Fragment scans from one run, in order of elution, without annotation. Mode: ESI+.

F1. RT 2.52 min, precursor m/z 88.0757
70.065	350
88.076	999

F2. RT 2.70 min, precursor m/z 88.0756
70.065	338
88.076	999

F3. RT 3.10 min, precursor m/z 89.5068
55.935	33
71.068	16
71.929	23
72.081	17
72.937	183
74.998	22
77.999	136
86.006	32
87.004	999

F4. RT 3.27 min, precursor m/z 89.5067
55.935	34
70.942	12
71.929	13
72.937	185
77.999	196
86.006	37
87.004	999
88.004	11

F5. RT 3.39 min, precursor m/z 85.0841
53.002	166
56.050	999
65.012	121
69.033	458

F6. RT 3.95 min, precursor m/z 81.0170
56.965	16
62.014	49
63.007	240
63.998	88
64.014	57
64.986	26
64.997	62
65.001	73
65.994	704
81.017	999

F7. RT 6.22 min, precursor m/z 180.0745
73.047	45
88.021	138
90.017	45
104.060	52
180.075	999

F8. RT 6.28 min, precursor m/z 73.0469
55.054	108
56.012	135
73.047	999

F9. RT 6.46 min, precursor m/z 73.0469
55.054	96
56.012	136
73.047	999

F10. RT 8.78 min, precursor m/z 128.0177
83.085	29
88.949	27
109.015	38
110.007	602
128.017	999

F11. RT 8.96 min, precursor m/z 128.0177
109.015	55
110.007	576
128.017	999

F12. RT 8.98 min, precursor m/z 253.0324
108.011	101
109.015	15
110.007	64
126.022	999
127.026	154
128.017	653

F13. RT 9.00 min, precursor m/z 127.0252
108.011	999
108.996	56
109.016	76
110.007	110
127.025	128

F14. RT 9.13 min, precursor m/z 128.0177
55.770	36
110.007	587
128.018	999

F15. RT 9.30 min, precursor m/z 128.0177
109.015	51
110.007	619
128.017	999

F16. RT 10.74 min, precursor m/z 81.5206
53.002	45
53.039	44
54.042	70
56.965	999
79.018	34
79.054	33

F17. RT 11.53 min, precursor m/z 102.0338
56.050	300
56.965	725
58.065	298
59.060	394
74.024	999
74.060	726
74.096	826
79.018	610
84.044	354

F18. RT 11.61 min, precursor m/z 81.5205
53.002	21
54.034	13
54.042	50
56.965	999
79.018	34
79.054	21

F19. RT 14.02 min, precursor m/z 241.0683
57.070	34
57.998	31
71.086	45
90.977	112
106.950	999
219.056	158

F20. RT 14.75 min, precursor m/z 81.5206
53.002	31
54.042	22
56.965	999
79.018	49
79.054	20

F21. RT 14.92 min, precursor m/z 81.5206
53.002	24
54.042	11
56.965	999
79.018	43

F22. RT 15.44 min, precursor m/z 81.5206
53.002	25
54.042	18
56.965	999
79.018	27

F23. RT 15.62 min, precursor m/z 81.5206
53.002	23
56.965	999
71.029	10
79.018	45

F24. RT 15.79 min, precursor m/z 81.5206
53.002	21
56.965	999
79.018	37
79.054	20

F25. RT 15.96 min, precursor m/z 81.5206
53.002	19
56.965	999
79.018	29

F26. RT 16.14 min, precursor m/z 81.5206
53.002	15
56.965	999
70.013	15
79.018	33

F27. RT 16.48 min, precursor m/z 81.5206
53.002	17
56.965	999
79.018	41

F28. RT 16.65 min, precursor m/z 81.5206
53.002	22
56.965	999
71.029	17
79.018	39

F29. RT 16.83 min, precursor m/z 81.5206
56.965	999
79.018	41

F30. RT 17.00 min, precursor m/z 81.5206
56.965	999
79.018	40

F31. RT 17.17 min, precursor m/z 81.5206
53.003	10
56.965	999
71.029	19
79.018	34

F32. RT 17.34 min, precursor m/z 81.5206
53.002	17
56.965	999
79.018	45

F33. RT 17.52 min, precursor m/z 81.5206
53.002	14
56.965	999
79.018	32

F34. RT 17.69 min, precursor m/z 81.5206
53.002	19
56.965	999
79.018	30

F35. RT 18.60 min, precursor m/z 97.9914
56.965	999
81.070	18
87.004	116

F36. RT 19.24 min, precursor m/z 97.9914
56.965	999
57.935	21
81.070	16
87.004	122

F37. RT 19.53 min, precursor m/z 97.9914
56.965	999
57.935	27
77.999	19
87.004	102

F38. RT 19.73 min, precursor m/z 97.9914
56.965	999
57.935	29
87.004	102

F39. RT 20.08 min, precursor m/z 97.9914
56.965	999
57.935	19
81.070	17
87.004	139

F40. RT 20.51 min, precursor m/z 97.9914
56.965	999
57.935	16
81.070	15
87.004	120

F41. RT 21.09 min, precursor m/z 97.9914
56.943	19
56.965	999
87.004	108

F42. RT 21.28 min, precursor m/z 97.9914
56.965	999
57.935	25
72.937	18
87.004	115

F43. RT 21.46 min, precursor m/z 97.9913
56.965	999
57.935	18
87.004	128

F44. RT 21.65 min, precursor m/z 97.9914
56.965	999
57.935	21
77.999	15
81.070	17
87.004	118

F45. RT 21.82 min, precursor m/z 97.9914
56.965	999
57.935	47
77.999	21
87.004	103

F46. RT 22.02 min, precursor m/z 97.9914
56.965	999
57.935	17
87.004	130

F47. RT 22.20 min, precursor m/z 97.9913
56.965	999
57.935	18
87.004	160

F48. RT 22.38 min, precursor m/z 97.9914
56.965	999
57.935	15
87.004	138

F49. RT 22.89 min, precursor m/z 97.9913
56.965	999
57.935	20
87.004	127

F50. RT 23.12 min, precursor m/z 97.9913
56.965	999
57.935	27
87.004	100

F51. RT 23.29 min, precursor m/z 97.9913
56.942	13
56.965	999
57.935	15
87.004	103

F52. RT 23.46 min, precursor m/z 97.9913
56.942	13
56.965	999
57.935	15
81.069	15
87.004	134

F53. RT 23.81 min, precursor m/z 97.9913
56.942	18
56.965	999
57.935	20
72.937	18
87.004	133

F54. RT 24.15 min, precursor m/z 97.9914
56.942	16
56.965	999
81.070	16
87.004	138

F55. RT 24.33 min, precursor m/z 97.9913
56.965	999
57.935	26
81.070	13
87.004	102

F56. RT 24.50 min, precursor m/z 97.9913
56.942	15
56.965	999
57.935	23
77.999	13
81.070	15
87.004	183

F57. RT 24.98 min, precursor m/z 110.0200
68.982	25
77.999	27
78.999	29
83.060	28
87.004	354
88.004	999
96.009	24
97.009	441
100.024	31
105.003	37

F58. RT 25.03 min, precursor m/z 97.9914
56.965	999
57.935	51
77.999	16
87.004	220

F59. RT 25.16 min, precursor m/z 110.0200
68.952	69
68.982	39
77.999	57
78.999	27
86.993	69
87.004	298
88.004	999
97.009	439
100.024	38
105.003	37

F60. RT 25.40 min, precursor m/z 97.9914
56.942	16
56.965	999
57.935	74
58.933	17
72.937	20
77.999	24
81.070	15
87.004	202

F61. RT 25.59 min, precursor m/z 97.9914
56.965	999
57.935	65
72.937	18
81.070	18
87.004	168

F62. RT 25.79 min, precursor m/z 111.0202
87.004	60
88.004	999
89.002	180
97.009	383
98.007	57

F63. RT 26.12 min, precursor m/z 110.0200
68.952	95
68.982	48
77.999	23
85.007	30
86.993	113
87.004	330
88.004	999
97.009	558
100.024	75
105.003	85

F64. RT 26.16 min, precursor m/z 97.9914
56.965	999
57.935	67
77.999	16
87.004	160

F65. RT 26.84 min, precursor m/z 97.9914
56.942	11
56.965	999
57.935	37
72.937	12
77.999	37
87.004	164

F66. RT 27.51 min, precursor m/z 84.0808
63.023	62
71.029	61
71.952	47
72.028	999

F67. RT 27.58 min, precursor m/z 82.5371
56.965	177
62.024	129
71.029	999
72.028	47
80.034	113

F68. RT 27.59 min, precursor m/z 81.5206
56.965	892
62.024	126
71.029	999
79.018	10

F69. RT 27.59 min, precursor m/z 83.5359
62.024	123
63.023	46
71.029	999
72.028	244
80.034	115
81.033	18
82.014	45

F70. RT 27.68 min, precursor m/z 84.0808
53.002	48
63.023	106
71.952	80
72.028	999

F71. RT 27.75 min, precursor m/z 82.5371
56.965	233
62.024	115
71.029	999
72.028	27
80.034	111

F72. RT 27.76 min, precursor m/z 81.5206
56.965	999
62.024	105
71.029	738
79.018	27

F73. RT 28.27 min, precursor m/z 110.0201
68.952	20
68.982	54
77.999	55
78.999	19
86.993	83
87.004	238
88.004	999
97.009	481
100.024	47
105.003	66

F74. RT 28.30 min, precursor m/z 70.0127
56.965	999
58.505	121
67.510	312

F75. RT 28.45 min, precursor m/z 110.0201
68.982	53
77.999	62
85.006	28
86.992	52
87.004	248
88.004	999
97.009	482
100.024	47
105.003	57
106.015	20

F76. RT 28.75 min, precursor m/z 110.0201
57.935	21
77.999	77
78.999	19
83.060	21
85.007	21
87.004	423
88.004	999
96.009	37
97.010	519

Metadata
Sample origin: Mus musculus
Preparation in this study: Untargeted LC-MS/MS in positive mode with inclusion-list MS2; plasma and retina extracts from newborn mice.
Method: positive mode LC-MS/MS
Material: retina
Project: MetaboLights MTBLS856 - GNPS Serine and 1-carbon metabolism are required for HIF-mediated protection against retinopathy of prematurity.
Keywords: GNPS Metabolomics MetaboLights
Accession: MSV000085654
